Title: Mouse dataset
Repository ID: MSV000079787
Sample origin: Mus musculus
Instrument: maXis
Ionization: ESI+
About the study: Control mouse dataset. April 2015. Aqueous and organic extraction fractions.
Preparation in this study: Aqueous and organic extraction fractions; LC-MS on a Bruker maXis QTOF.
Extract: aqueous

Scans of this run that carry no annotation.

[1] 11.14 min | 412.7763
mzs = np.array([337.2061, 319.1938, 369.2082, 367.1898, 370.2071, 320.1956, 338.2166, 341.1988, 153.0242, 321.2058, 356.2115, 371.1955, 241.0331, 323.2343, 133.1129, 133.0302, 312.1863, 355.2064])
intensities = np.array([1000, 741, 693, 452, 267, 252, 237, 227, 172, 155, 150, 145, 129, 127, 124, 119, 117, 115])

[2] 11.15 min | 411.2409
mzs = np.array([337.2036, 319.1915, 338.2097, 125.0010, 367.1865, 369.2082, 163.0181, 320.1985, 95.0847, 341.2396, 368.1973, 325.6559, 304.7551, 345.2133, 217.0651, 317.1678, 337.2575, 342.1913])
intensities = np.array([1000, 390, 281, 260, 234, 214, 212, 178, 173, 163, 161, 125, 118, 112, 110, 110, 109, 107])

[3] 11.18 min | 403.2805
mzs = np.array([337.2040, 319.1930, 343.1873, 385.2629, 339.2006, 338.2105, 355.2197, 367.1867, 93.0734, 117.9697, 270.0069, 369.2108, 361.2137, 130.9975, 201.1306, 115.1143, 139.9965, 182.0058])
intensities = np.array([1000, 493, 278, 230, 197, 163, 158, 149, 147, 140, 138, 138, 135, 126, 121, 117, 117, 117])

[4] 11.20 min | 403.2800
mzs = np.array([337.2027, 319.1927, 385.2701, 369.2093, 343.1975, 280.2294, 115.9657, 386.2757, 314.2011, 359.2419, 268.0222, 133.9846, 207.9474, 104.1118, 169.1000, 320.2040, 135.1181, 333.2415])
intensities = np.array([1000, 921, 540, 241, 192, 180, 177, 161, 141, 137, 122, 110, 110, 108, 107, 107, 105, 105])

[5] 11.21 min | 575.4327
mzs = np.array([337.2053, 319.1918, 338.2089, 320.1924, 239.2333, 359.2432, 321.2000, 343.1931, 355.2136, 507.3756, 127.1424, 198.1302, 275.1854, 292.1684, 297.1422, 335.1994, 404.7799, 439.7515])
intensities = np.array([1000, 691, 214, 155, 125, 98, 94, 88, 81, 81, 68, 67, 66, 65, 65, 65, 64, 64])

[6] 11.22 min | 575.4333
mzs = np.array([337.2033, 319.1920, 355.2188, 320.1998, 339.2085, 338.2090, 313.2001, 343.1898, 151.1482, 506.3657, 123.1143, 573.3912, 257.2501, 347.2352, 315.2285, 184.0736, 240.2459, 546.1819])
intensities = np.array([1000, 658, 141, 137, 112, 109, 100, 97, 92, 89, 79, 74, 70, 66, 63, 62, 62, 61])

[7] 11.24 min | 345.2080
mzs = np.array([345.2086, 110.9746, 267.1182, 304.2134, 164.1161, 124.0777, 156.0715, 203.0636, 130.0697, 187.1321, 286.0670, 226.0738, 247.1117, 161.1319, 193.1447, 175.0390, 189.0564, 186.0528])
intensities = np.array([1000, 246, 204, 188, 167, 160, 160, 153, 151, 151, 151, 146, 146, 144, 144, 141, 141, 139])

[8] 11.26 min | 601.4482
mzs = np.array([345.2099, 363.2192, 346.2125, 343.1940, 364.2246, 337.2056, 347.2114, 325.2073, 361.2058, 319.1898, 303.2173, 338.2108, 344.1960, 365.2234, 109.0984, 322.2254, 339.2375, 483.1549])
intensities = np.array([1000, 402, 308, 240, 121, 111, 98, 77, 73, 68, 66, 54, 44, 41, 40, 39, 36, 33])

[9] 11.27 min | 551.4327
mzs = np.array([313.2043, 331.2161, 295.1924, 314.2114, 257.2473, 506.3617, 337.2042, 478.3250, 184.0708, 422.3362, 296.1956, 411.3696, 319.1907, 345.2090, 420.1917, 164.0197, 258.2695, 474.3672])
intensities = np.array([1000, 568, 481, 235, 212, 211, 188, 183, 167, 165, 160, 129, 122, 122, 122, 120, 107, 107])

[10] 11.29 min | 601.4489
mzs = np.array([345.2104, 343.1942, 363.2187, 319.1927, 346.2132, 344.1980, 337.2045, 364.2261, 361.2004, 321.2240, 325.2117, 341.3102, 349.2000, 125.1286, 295.1915, 367.1899, 317.0015, 329.2251])
intensities = np.array([1000, 370, 328, 228, 203, 200, 160, 157, 88, 69, 63, 57, 56, 52, 48, 46, 43, 43])

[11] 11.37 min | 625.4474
mzs = np.array([622.0276, 623.0308, 345.2079, 540.0067, 369.2101, 455.9922, 477.9838, 343.1915, 475.9936, 413.9707, 411.4419, 351.9536, 363.2169, 307.2584, 367.1937, 387.2213, 393.9739, 541.0099])
intensities = np.array([1000, 471, 171, 134, 120, 112, 96, 75, 74, 67, 64, 59, 59, 56, 53, 52, 47, 47])

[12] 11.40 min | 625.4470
mzs = np.array([622.0270, 623.0359, 540.0014, 369.2090, 343.1940, 345.2060, 475.9878, 541.0018, 477.9911, 415.9860, 349.2111, 393.9707, 558.0141, 337.2057, 248.9763, 361.2030, 289.9460, 346.2065])
intensities = np.array([1000, 270, 140, 125, 94, 82, 78, 69, 67, 61, 51, 50, 48, 48, 43, 43, 42, 42])

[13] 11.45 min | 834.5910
mzs = np.array([184.0730, 146.9794, 649.5098, 834.5956, 651.5259, 576.4973, 832.5778, 775.5190, 339.2194, 776.5532, 652.5438, 650.5179, 629.5580, 575.4934, 321.2055, 319.1945, 340.2329, 426.3209])
intensities = np.array([1000, 618, 574, 384, 301, 268, 256, 234, 225, 225, 223, 199, 197, 196, 188, 177, 172, 157])

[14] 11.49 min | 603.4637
mzs = np.array([339.2194, 321.2096, 357.2297, 340.2244, 322.2120, 337.2032, 319.1904, 358.2315, 341.2286, 323.2131, 355.2222, 325.2054, 323.2385, 321.3289])
intensities = np.array([1000, 618, 438, 225, 144, 97, 67, 53, 38, 36, 27, 25, 21, 20])

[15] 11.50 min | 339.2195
mzs = np.array([321.2092, 339.2207, 189.0062, 323.2173, 319.1930, 322.2108, 319.2302, 95.0905, 107.0111, 164.9945, 204.0651, 46.0285, 125.0015, 171.1195, 337.3157, 148.9857, 181.0509, 256.0159])
intensities = np.array([1000, 737, 215, 169, 161, 159, 136, 116, 116, 109, 109, 104, 104, 104, 104, 91, 91, 91])

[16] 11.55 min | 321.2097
mzs = np.array([321.2113, 247.2421, 121.1015, 135.1150, 107.0845, 93.0714, 110.9754, 305.2695, 173.1352, 111.0809, 163.1521, 95.0168, 151.0968, 279.1281, 306.2265, 112.9867, 223.1031, 283.1572])
intensities = np.array([1000, 250, 237, 237, 230, 166, 159, 159, 149, 147, 147, 136, 136, 129, 129, 126, 126, 126])

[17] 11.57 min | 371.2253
mzs = np.array([371.2234, 339.2161, 341.2274, 321.2173, 308.9839, 137.0567, 292.8967, 287.1418, 330.7144, 174.9837, 187.0041, 168.0406, 361.2514, 112.0726, 105.0725, 322.2209, 326.1986, 311.1956])
intensities = np.array([1000, 390, 354, 208, 192, 182, 175, 170, 162, 160, 160, 154, 154, 147, 144, 144, 144, 142])

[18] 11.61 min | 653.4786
mzs = np.array([371.2252, 372.2262, 389.2329, 375.2235, 390.2385, 321.1991, 467.6851, 373.2310, 430.7005, 447.2035, 453.8313, 343.0536, 314.2259, 333.2311, 360.2386, 382.0409, 577.4837, 229.0190])
intensities = np.array([1000, 234, 180, 87, 74, 58, 54, 51, 46, 42, 40, 39, 38, 38, 38, 37, 37, 36])

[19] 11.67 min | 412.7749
mzs = np.array([337.2010, 319.1940, 321.2025, 339.2140, 163.0133, 338.2059, 335.2501, 320.2010, 355.2146, 340.2220, 124.9997, 338.2319, 311.2936, 341.2336, 202.0884, 75.0629, 239.0891, 178.9576])
intensities = np.array([1000, 857, 411, 308, 270, 229, 220, 191, 177, 176, 167, 151, 143, 133, 124, 119, 119, 114])

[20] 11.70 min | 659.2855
mzs = np.array([659.2874, 657.4102, 167.0075, 412.7102, 396.2641, 377.2389, 474.2367, 359.9663, 157.0726, 428.7404, 485.3047, 657.3410, 229.0399, 238.0606, 294.8823, 303.1278, 474.1760, 490.2276])
intensities = np.array([1000, 89, 77, 77, 74, 67, 64, 62, 62, 61, 61, 61, 59, 59, 59, 59, 59, 59])

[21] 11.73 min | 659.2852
mzs = np.array([659.2833, 321.2050, 347.2277, 365.2331, 261.0338, 308.1032, 463.6951, 344.1122, 313.0979, 131.0011, 337.2028, 337.2680, 475.0955, 576.8428, 613.3235, 126.1033, 570.2415, 575.2044])
intensities = np.array([1000, 101, 95, 74, 73, 73, 72, 70, 69, 68, 67, 67, 67, 67, 67, 66, 66, 65])

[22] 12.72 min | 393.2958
mzs = np.array([393.2975, 162.9491, 149.0238, 184.0715, 264.2693, 371.7634, 180.9618, 281.1725, 198.9716, 170.9946, 255.0968, 371.2661, 372.2663, 276.0875, 263.2540, 333.9545, 365.2571, 140.0012])
intensities = np.array([1000, 341, 268, 254, 241, 239, 232, 228, 195, 173, 173, 148, 144, 142, 137, 135, 135, 133])

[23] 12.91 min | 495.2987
mzs = np.array([495.2954, 184.0742, 180.9842, 252.0575, 197.9146, 280.9534, 104.1077, 167.0128, 316.9624, 315.2957, 324.0491, 364.0258, 185.0877, 366.6582, 285.1018, 427.2996, 295.9395, 413.8110])
intensities = np.array([1000, 285, 81, 77, 72, 72, 71, 71, 70, 68, 68, 68, 66, 66, 65, 65, 63, 63])

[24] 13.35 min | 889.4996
mzs = np.array([505.2311, 506.2408, 385.2750, 889.4907, 407.2568, 627.5418, 507.2371, 342.3102, 184.0739, 341.3065, 386.2773, 805.5597, 745.4879, 195.0036, 488.2209, 168.1000, 409.2729, 489.2194])
intensities = np.array([1000, 341, 312, 201, 178, 120, 116, 109, 98, 84, 83, 81, 75, 73, 71, 67, 65, 63])

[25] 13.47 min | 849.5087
mzs = np.array([385.2719, 184.0716, 780.5530, 575.5043, 722.4810, 386.2751, 185.0768, 105.0682, 119.0822, 131.0863, 598.4745, 478.3284, 133.0977, 147.1211, 831.4836, 175.1528, 464.3296, 747.5023])
intensities = np.array([1000, 826, 511, 365, 297, 278, 220, 218, 193, 193, 158, 139, 137, 130, 127, 123, 121, 121])

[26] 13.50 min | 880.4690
mzs = np.array([305.9781, 283.0179, 184.0738, 306.9789, 385.2828, 311.0059, 824.6833, 239.2395, 817.5092, 475.1300, 756.4688, 422.9496, 623.5063, 523.1915, 625.5031, 313.2662, 503.3220, 735.4628])
intensities = np.array([1000, 583, 250, 165, 163, 134, 134, 128, 122, 116, 116, 114, 114, 112, 108, 106, 106, 106])

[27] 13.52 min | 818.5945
mzs = np.array([184.0730, 337.2728, 338.2750, 818.6019, 385.2722, 815.0328, 146.9815, 756.4965, 759.4849, 185.0760, 815.5229, 754.5602, 386.2826, 757.5078, 623.5341, 815.6362, 761.5412, 124.9995])
intensities = np.array([1000, 182, 157, 135, 119, 96, 93, 79, 67, 63, 56, 51, 50, 50, 47, 45, 44, 43])

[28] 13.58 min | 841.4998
mzs = np.array([505.2304, 184.0736, 506.2305, 457.2326, 781.5023, 385.2716, 841.4908, 337.2706, 119.0867, 146.9802, 481.2340, 508.2372, 657.5081, 408.2587, 194.9958, 504.0508, 782.5070, 487.2207])
intensities = np.array([1000, 833, 439, 415, 260, 243, 229, 195, 186, 180, 147, 124, 122, 121, 119, 118, 117, 115])

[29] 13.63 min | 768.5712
mzs = np.array([184.0734, 627.5291, 628.5347, 185.0771, 341.3059, 629.5479, 766.5707, 342.3039, 121.1040, 203.1770, 585.4730, 269.2257, 123.1159, 98.9840, 361.2683, 341.3712, 625.5131, 149.1286])
intensities = np.array([1000, 183, 134, 114, 111, 50, 47, 31, 29, 28, 26, 26, 24, 24, 23, 22, 22, 21])

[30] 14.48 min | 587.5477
mzs = np.array([587.5481, 236.9315, 132.9981, 104.1057, 270.9724, 218.9196, 226.9455, 218.9549, 253.9727, 250.0109, 297.0807, 313.8837, 146.0800, 352.8017, 154.9621, 162.9000, 181.9467, 226.1606])
intensities = np.array([1000, 86, 62, 58, 55, 52, 51, 48, 45, 44, 44, 43, 42, 41, 38, 37, 36, 36])

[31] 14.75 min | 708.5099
mzs = np.array([495.2664, 607.3868, 551.3250, 552.3266, 663.4449, 608.3919, 664.4584, 496.2667, 609.3851, 497.2808, 439.2040, 665.4576, 440.1997, 158.9592, 363.1722, 553.3263, 705.4659, 269.8240])
intensities = np.array([1000, 880, 845, 796, 742, 481, 421, 205, 194, 185, 153, 143, 131, 124, 119, 113, 113, 86])

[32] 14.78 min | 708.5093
mzs = np.array([551.3267, 495.2664, 607.3903, 663.4504, 552.3303, 608.3955, 496.2715, 664.4523, 439.2039, 440.2069, 665.4512, 609.3983, 497.2697, 607.4798, 383.1430, 553.3348, 589.5703, 619.4261])
intensities = np.array([1000, 902, 833, 739, 481, 417, 363, 287, 207, 167, 133, 129, 101, 67, 49, 41, 40, 38])

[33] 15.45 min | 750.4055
mzs = np.array([709.3820, 710.3830, 711.3800, 712.3860, 693.3506, 695.3773, 226.9514, 320.8515, 333.0904, 706.5162, 411.0113, 107.9649, 648.4441, 134.9960, 158.9587, 191.0654, 611.9018, 446.8007])
intensities = np.array([1000, 483, 474, 237, 94, 83, 71, 60, 59, 58, 53, 52, 50, 47, 47, 47, 47, 46])

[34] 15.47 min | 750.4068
mzs = np.array([709.3762, 710.3870, 711.3799, 712.3831, 213.1224, 226.9497, 477.8547, 462.9760, 242.9158, 259.1436, 189.1606, 226.8856, 298.9742, 416.8778, 638.8748, 299.1084, 334.9594, 243.9467])
intensities = np.array([1000, 536, 279, 160, 63, 62, 61, 57, 52, 50, 48, 48, 47, 46, 46, 45, 44, 44])

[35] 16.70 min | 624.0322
mzs = np.array([622.0294, 540.0057, 477.9899, 558.0166, 393.9685, 624.0272, 413.9769, 455.9834, 475.9931])
intensities = np.array([1000, 138, 60, 53, 42, 31, 27, 26, 23])

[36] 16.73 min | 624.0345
mzs = np.array([622.0294, 540.0073, 477.9887, 558.0184, 393.9717, 624.0323, 331.9523, 455.9853, 475.9933, 415.9722, 541.0082])
intensities = np.array([1000, 104, 57, 47, 33, 33, 31, 28, 28, 22, 21])

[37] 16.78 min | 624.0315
mzs = np.array([622.0283, 540.0065, 558.0167, 477.9887, 393.9684, 415.9708, 624.0329, 475.9883, 455.9897, 331.9528])
intensities = np.array([1000, 139, 51, 50, 37, 36, 35, 32, 31, 21])

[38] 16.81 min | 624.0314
mzs = np.array([622.0286, 540.0062, 477.9891, 475.9925, 558.0164, 393.9705, 455.9843, 413.9778, 624.0388])
intensities = np.array([1000, 102, 53, 42, 40, 25, 25, 22, 22])
